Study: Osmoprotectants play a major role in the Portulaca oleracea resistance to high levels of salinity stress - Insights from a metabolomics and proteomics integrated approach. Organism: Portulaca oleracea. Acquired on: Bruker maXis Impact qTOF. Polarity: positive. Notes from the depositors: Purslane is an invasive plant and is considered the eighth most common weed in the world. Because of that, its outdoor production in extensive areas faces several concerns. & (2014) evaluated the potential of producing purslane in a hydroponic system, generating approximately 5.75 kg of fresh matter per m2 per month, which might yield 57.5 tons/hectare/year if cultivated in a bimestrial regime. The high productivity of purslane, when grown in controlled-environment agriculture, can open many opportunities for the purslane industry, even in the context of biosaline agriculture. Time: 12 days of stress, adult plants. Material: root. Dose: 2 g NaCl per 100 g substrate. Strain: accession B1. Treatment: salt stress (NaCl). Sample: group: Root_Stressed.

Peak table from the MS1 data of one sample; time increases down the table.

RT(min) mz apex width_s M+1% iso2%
12.36 354.283 8.9e2 4 - -
12.36 983.703 8.8e2 7 - -
12.36 424.362 7.5e2 5 - -
12.37 700.840 1.2e3 14 - -
12.37 897.140 8.4e2 13 - -
12.38 359.316 7.8e2 7 - -
12.39 300.929 9.1e2 3 - -
12.42 571.385 7.2e2 6 - -
12.43 781.058 9.0e2 3 - -
12.43 719.855 7.2e2 7 - -
12.44 874.967 7.6e2 6 - -
12.45 306.894 1.2e3 42 - -
12.45 295.955 7.7e2 7 - -
12.45 778.566 9.3e2 3 - -
12.46 453.783 1.1e3 4 - -
12.46 925.660 8.1e2 15 - -
12.46 507.511 7.5e2 4 - -
12.47 816.924 9.8e2 21 - -
12.48 913.660 1.1e3 17 - -
12.48 468.388 9.7e2 8 - -
12.48 780.557 8.9e2 5 - -
12.48 354.285 7.8e2 5 - -
12.48 549.408 7.5e2 4 - -
12.50 836.272 1.1e3 20 - -
12.50 367.113 1.1e3 17 - -
12.50 299.258 9.4e2 8 - -
12.50 896.641 8.8e2 26 - -
12.50 315.155 7.7e2 6 - -
12.51 984.204 7.6e2 9 - -
12.52 1012.725 1.1e3 6 - -
12.52 855.287 8.9e2 4 - -
12.52 739.200 8.1e2 3 - -
12.52 377.326 7.2e2 8 - -
12.53 895.676 9.6e2 7 - -
12.54 835.940 9.2e2 4 - -
12.54 362.866 8.6e2 2 - -
12.55 810.077 8.8e2 5 - -
12.55 681.158 8.8e2 3 - -
12.55 911.652 1.4e3 17 77 -
12.55 461.363 1.1e3 32 - -
12.55 433.332 9.4e2 9 - -
12.55 874.966 8.0e2 5 - -
12.55 758.220 7.4e2 9 - -
12.57 868.121 8.8e2 8 - -
12.57 809.577 8.1e2 6 - -
12.58 1521.969 1.2e3 13 - -
12.58 297.876 1.2e3 3 - -
12.58 523.864 8.7e2 5 - -
12.58 722.513 7.2e2 4 - -
12.59 1013.224 9.9e2 8 85 -
12.59 430.912 1.1e3 88 - -
12.60 1100.288 8.0e2 4 - -
12.60 664.463 7.6e2 5 - -
12.60 758.548 7.1e2 3 - -
12.63 955.182 1.2e3 28 - -
12.64 583.463 1.3e3 18 - -
12.64 482.405 1.1e3 59 - -
12.64 866.690 1.1e3 15 - -
12.64 300.930 8.2e2 11 - -
12.64 901.646 7.8e2 7 - -
12.64 453.784 7.2e2 5 - -
12.65 681.160 9.4e2 6 - -
12.66 739.537 1.1e3 22 - -
12.66 522.597 8.5e2 7 - -
12.67 344.228 1.1e3 67 - -
12.67 860.733 8.0e2 14 - -
12.67 642.800 7.8e2 7 - -
12.68 883.735 1.3e3 14 - -
12.69 700.507 9.6e2 11 - -
12.69 881.662 9.7e2 15 - -
12.69 797.579 9.2e2 8 125 -
12.69 816.591 8.2e2 9 - -
12.69 550.629 7.2e2 10 - -
12.70 308.193 9.7e2 8 - -
12.70 810.080 9.1e2 7 - -
12.70 290.182 7.9e2 5 - -
12.70 1070.762 7.6e2 4 153 -
12.72 719.595 8.5e2 4 - -
12.72 839.099 8.4e2 31 - -
12.72 739.868 7.6e2 10 - -
12.73 887.687 1.3e3 14 - -
12.74 816.922 1.2e3 2 - -
12.74 723.014 7.5e2 3 - -
12.74 1012.725 7.4e2 6 - -
12.74 353.266 1.1e3 16 - -
12.74 294.878 7.2e2 3 - -
12.75 719.856 1.1e3 7 - -
12.76 926.162 1.1e3 41 - -
12.76 780.555 9.5e2 25 90 -
12.76 473.828 9.4e2 23 - -
12.78 777.895 9.2e2 3 - -
12.78 905.665 7.1e2 8 - -
12.79 549.404 9.9e2 18 - -
12.79 983.702 8.4e2 13 - -
12.79 778.565 8.2e2 12 - -
12.79 654.331 8.0e2 11 - -
12.79 739.871 9.7e2 8 - -
12.80 1100.286 7.9e2 2 - -
12.81 720.190 9.2e2 26 - -
12.81 522.597 8.2e2 15 - -
